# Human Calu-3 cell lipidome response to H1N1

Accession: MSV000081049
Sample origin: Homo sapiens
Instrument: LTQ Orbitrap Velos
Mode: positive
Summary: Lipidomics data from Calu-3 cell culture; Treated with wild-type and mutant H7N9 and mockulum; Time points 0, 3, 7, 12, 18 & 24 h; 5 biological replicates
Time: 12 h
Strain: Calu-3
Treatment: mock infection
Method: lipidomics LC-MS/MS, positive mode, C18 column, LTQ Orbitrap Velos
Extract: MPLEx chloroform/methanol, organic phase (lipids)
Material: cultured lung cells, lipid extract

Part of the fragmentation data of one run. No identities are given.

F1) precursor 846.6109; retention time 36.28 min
Ion at 562.2097, int. 102
Ion at 564.3090, int. 84
Ion at 628.4145, int. 119
Ion at 661.6810, int. 999
Ion at 759.8298, int. 156
Ion at 762.4235, int. 72
Ion at 787.6971, int. 275
Ion at 793.6038, int. 65
Ion at 828.7614, int. 468
Ion at 846.6003, int. 362

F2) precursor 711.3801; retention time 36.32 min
Ion at 626.3549, int. 75
Ion at 651.1053, int. 41
Ion at 653.3789, int. 999
Ion at 667.2767, int. 44
Ion at 693.3561, int. 158
Ion at 702.8907, int. 43

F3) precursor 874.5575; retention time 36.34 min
Ion at 336.1067, int. 109
Ion at 590.1154, int. 120
Ion at 683.1729, int. 87
Ion at 689.7407, int. 999
Ion at 787.5045, int. 380
Ion at 789.4043, int. 183
Ion at 814.4200, int. 85
Ion at 856.7523, int. 407
Ion at 865.0713, int. 653
Ion at 865.8986, int. 238

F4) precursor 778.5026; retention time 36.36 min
Ion at 152.0043, int. 47
Ion at 184.0704, int. 999
Ion at 185.0745, int. 55
Ion at 342.1358, int. 71
Ion at 370.1692, int. 111
Ion at 560.3066, int. 95

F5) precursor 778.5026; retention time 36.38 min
Ion at 183.9779, int. 342
Ion at 342.1110, int. 523
Ion at 370.0168, int. 486
Ion at 560.3168, int. 999
Ion at 588.2491, int. 514
Ion at 593.6393, int. 253
Ion at 637.4142, int. 216
Ion at 693.8893, int. 156
Ion at 760.2190, int. 295
Ion at 761.0558, int. 389

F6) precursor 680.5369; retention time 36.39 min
Ion at 250.2494, int. 113
Ion at 262.2490, int. 999
Ion at 280.2595, int. 111

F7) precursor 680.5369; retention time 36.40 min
Ion at 256.3215, int. 41
Ion at 262.2728, int. 711
Ion at 500.4638, int. 999
Ion at 502.5146, int. 114
Ion at 518.5219, int. 358
Ion at 662.6445, int. 96
Ion at 663.4594, int. 74

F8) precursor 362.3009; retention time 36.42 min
Ion at 217.2435, int. 63
Ion at 229.2300, int. 41
Ion at 261.2586, int. 42
Ion at 271.2789, int. 123
Ion at 285.1858, int. 114
Ion at 295.2235, int. 235
Ion at 313.2323, int. 362
Ion at 344.2218, int. 47
Ion at 345.2800, int. 999

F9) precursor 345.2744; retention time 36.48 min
Ion at 215.1789, int. 54
Ion at 229.1489, int. 63
Ion at 261.1483, int. 78
Ion at 263.2471, int. 56
Ion at 271.2153, int. 132
Ion at 275.2423, int. 53
Ion at 285.2707, int. 156
Ion at 295.2003, int. 357
Ion at 313.2678, int. 999
Ion at 327.3805, int. 154

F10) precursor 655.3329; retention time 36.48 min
Ion at 117.0083, int. 677
Ion at 245.0896, int. 371
Ion at 353.1821, int. 274
Ion at 354.1858, int. 478
Ion at 355.1882, int. 361
Ion at 392.1038, int. 446
Ion at 393.1062, int. 325
Ion at 448.1660, int. 740
Ion at 449.1685, int. 831
Ion at 655.3321, int. 999

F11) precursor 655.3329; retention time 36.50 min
Ion at 354.2459, int. 77
Ion at 355.2111, int. 87
Ion at 391.1734, int. 119
Ion at 392.1557, int. 219
Ion at 393.2048, int. 131
Ion at 447.1765, int. 331
Ion at 448.1837, int. 783
Ion at 449.1642, int. 999
Ion at 599.3579, int. 108
Ion at 638.4415, int. 53

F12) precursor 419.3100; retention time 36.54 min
Ion at 85.1180, int. 106
Ion at 127.0848, int. 652
Ion at 167.0503, int. 92
Ion at 275.0288, int. 999
Ion at 293.1313, int. 405
Ion at 317.1106, int. 78
Ion at 357.3551, int. 60
Ion at 359.0628, int. 83
Ion at 401.2328, int. 441
Ion at 402.2625, int. 136

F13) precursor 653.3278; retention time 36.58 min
Ion at 117.0084, int. 475
Ion at 241.0588, int. 176
Ion at 245.0902, int. 381
Ion at 323.1724, int. 220
Ion at 353.1825, int. 644
Ion at 383.1930, int. 360
Ion at 391.1016, int. 523
Ion at 417.1530, int. 235
Ion at 447.1628, int. 999
Ion at 653.3270, int. 554

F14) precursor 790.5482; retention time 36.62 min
Ion at 177.1029, int. 66
Ion at 518.9689, int. 59
Ion at 591.2890, int. 84
Ion at 605.6296, int. 999
Ion at 731.6694, int. 180
Ion at 736.6410, int. 63
Ion at 747.3839, int. 72
Ion at 772.5328, int. 198
Ion at 773.6239, int. 121
Ion at 790.5476, int. 553

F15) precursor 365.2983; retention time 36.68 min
Ion at 225.1165, int. 61
Ion at 248.1051, int. 53
Ion at 305.0049, int. 120
Ion at 307.2280, int. 183
Ion at 319.2687, int. 112
Ion at 321.1659, int. 74
Ion at 329.2128, int. 119
Ion at 335.3644, int. 103
Ion at 347.2196, int. 999
Ion at 348.2909, int. 86

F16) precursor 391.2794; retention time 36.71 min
Ion at 71.0947, int. 67
Ion at 113.0344, int. 270
Ion at 148.9173, int. 822
Ion at 166.9500, int. 165
Ion at 260.9850, int. 199
Ion at 279.0846, int. 999

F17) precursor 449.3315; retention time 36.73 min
Ion at 109.0197, int. 175
Ion at 117.0085, int. 173
Ion at 123.1156, int. 173
Ion at 175.0258, int. 184
Ion at 237.0210, int. 174
Ion at 318.8519, int. 332
Ion at 371.1897, int. 793
Ion at 389.2946, int. 476
Ion at 407.2906, int. 819
Ion at 409.7801, int. 999

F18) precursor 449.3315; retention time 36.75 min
Ion at 242.9937, int. 146
Ion at 353.1072, int. 113
Ion at 375.3112, int. 105
Ion at 389.2926, int. 490
Ion at 393.1331, int. 382
Ion at 403.4721, int. 94
Ion at 413.3713, int. 83
Ion at 431.2824, int. 999
Ion at 432.3695, int. 174
Ion at 440.1123, int. 175

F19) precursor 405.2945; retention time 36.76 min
Ion at 95.0842, int. 52
Ion at 109.0625, int. 51
Ion at 109.0995, int. 49
Ion at 121.0210, int. 62
Ion at 141.0889, int. 71
Ion at 149.0212, int. 999
Ion at 187.0397, int. 105
Ion at 365.8948, int. 54
Ion at 387.2517, int. 151

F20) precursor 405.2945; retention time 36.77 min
Ion at 127.1302, int. 176
Ion at 141.1289, int. 103
Ion at 149.0257, int. 258
Ion at 247.0947, int. 296
Ion at 261.1382, int. 401
Ion at 275.0988, int. 510
Ion at 289.2210, int. 212
Ion at 345.2097, int. 252
Ion at 373.2421, int. 113
Ion at 387.3113, int. 999

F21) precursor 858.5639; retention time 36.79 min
Ion at 184.0448, int. 212
Ion at 673.5680, int. 240
Ion at 701.4431, int. 165
Ion at 771.6630, int. 350
Ion at 774.2444, int. 154
Ion at 798.8175, int. 389
Ion at 840.4773, int. 455
Ion at 841.4814, int. 188
Ion at 842.6127, int. 219
Ion at 858.5740, int. 999

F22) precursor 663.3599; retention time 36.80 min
Ion at 184.0703, int. 867
Ion at 185.0738, int. 115
Ion at 399.1395, int. 77
Ion at 439.1993, int. 40
Ion at 495.2576, int. 232
Ion at 527.2932, int. 76
Ion at 551.3201, int. 125
Ion at 605.3052, int. 999

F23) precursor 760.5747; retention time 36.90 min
Ion at 184.0206, int. 999
Ion at 281.0397, int. 59
Ion at 575.5016, int. 56
Ion at 605.3999, int. 52
Ion at 619.6917, int. 75
Ion at 667.3933, int. 54
Ion at 701.4207, int. 77
Ion at 725.3407, int. 455
Ion at 742.5607, int. 277
Ion at 743.6216, int. 63

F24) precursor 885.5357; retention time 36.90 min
Ion at 129.9851, int. 59
Ion at 184.0705, int. 999
Ion at 185.0731, int. 90
Ion at 257.2260, int. 67
Ion at 283.0150, int. 69
Ion at 285.2172, int. 112
Ion at 341.2424, int. 256
Ion at 341.3004, int. 257
Ion at 384.7985, int. 61
Ion at 625.5053, int. 98

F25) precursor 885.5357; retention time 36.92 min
Ion at 341.3330, int. 131
Ion at 625.5269, int. 999
Ion at 667.4120, int. 67
Ion at 766.0696, int. 57
Ion at 798.5565, int. 120
Ion at 825.5859, int. 46
Ion at 829.5231, int. 62
Ion at 867.4031, int. 57
Ion at 868.1565, int. 53
Ion at 868.9908, int. 59

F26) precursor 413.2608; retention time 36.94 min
Ion at 128.9409, int. 132
Ion at 255.2117, int. 471
Ion at 269.2849, int. 391
Ion at 273.0099, int. 306
Ion at 301.1019, int. 999
Ion at 313.1817, int. 207
Ion at 353.4362, int. 162
Ion at 377.3066, int. 129
Ion at 395.3040, int. 806
Ion at 396.4062, int. 244

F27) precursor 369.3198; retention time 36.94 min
Ion at 324.3214, int. 121
Ion at 327.0731, int. 171
Ion at 369.3192, int. 999

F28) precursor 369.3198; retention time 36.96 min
Ion at 215.1796, int. 218
Ion at 243.2558, int. 112
Ion at 257.1509, int. 122
Ion at 311.1128, int. 121
Ion at 313.2924, int. 281
Ion at 324.3190, int. 620
Ion at 327.1614, int. 893
Ion at 333.2097, int. 112
Ion at 351.2368, int. 999
Ion at 352.1533, int. 254

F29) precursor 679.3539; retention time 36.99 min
Ion at 183.9883, int. 163
Ion at 485.2654, int. 114
Ion at 618.3519, int. 111
Ion at 619.0696, int. 128
Ion at 621.3370, int. 999
Ion at 636.3475, int. 114
Ion at 643.4933, int. 109
Ion at 660.8153, int. 312
Ion at 661.5388, int. 967
Ion at 662.5543, int. 806

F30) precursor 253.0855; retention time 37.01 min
Ion at 108.9249, int. 421
Ion at 116.9663, int. 281
Ion at 126.9354, int. 137
Ion at 132.9606, int. 168
Ion at 150.9533, int. 114
Ion at 168.9814, int. 999
Ion at 192.9995, int. 163
Ion at 195.0327, int. 343
Ion at 229.9198, int. 495
Ion at 239.9157, int. 179
